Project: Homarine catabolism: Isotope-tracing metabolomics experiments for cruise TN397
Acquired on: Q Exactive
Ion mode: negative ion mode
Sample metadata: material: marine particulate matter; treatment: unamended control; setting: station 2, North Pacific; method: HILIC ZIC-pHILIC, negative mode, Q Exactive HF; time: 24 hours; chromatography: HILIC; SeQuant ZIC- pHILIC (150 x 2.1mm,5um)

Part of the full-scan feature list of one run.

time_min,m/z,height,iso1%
1.66,173.1176,7.3e4,-
1.66,221.1545,6.6e4,-
1.68,207.0117,3.4e5,-
1.68,76.9868,3.1e5,-
1.68,89.0416,1.4e5,-
1.68,82.9598,7.3e4,-
1.68,155.0352,7.3e4,-
1.68,147.0303,6.4e4,-
1.69,227.0923,1.3e5,-
1.71,300.1818,2.0e5,-
1.71,112.9845,2.0e5,-
1.71,127.0755,6.2e4,-
1.71,215.0095,4.9e4,-
1.74,119.0492,5.9e4,-
1.75,104.0242,1.9e5,-
1.75,123.0666,1.9e5,-
1.75,110.0430,1.4e5,-
1.75,228.1605,1.3e5,-
1.75,80.0242,1.0e5,-
1.75,213.0889,8.8e4,-
1.75,187.1334,8.0e4,-
1.75,112.0505,7.8e4,-
1.75,187.0732,7.6e4,-
1.75,115.0502,7.5e4,-
1.75,176.0571,5.8e4,-
1.75,101.0345,5.4e4,-
1.75,237.0890,5.1e4,-
1.75,226.9696,5.0e4,-
1.75,193.0727,4.7e4,-
1.77,255.0875,3.8e5,-
1.77,61.1153,2.4e5,-
1.77,125.0597,6.9e4,-
1.77,153.0912,5.9e4,-
1.77,211.0972,5.7e4,-
1.77,330.2036,5.0e4,-
1.79,224.9848,2.0e5,-
1.79,300.1926,8.1e4,-
1.79,160.0836,8.1e4,-
1.79,169.0864,6.3e4,-
1.79,147.0837,5.2e4,-
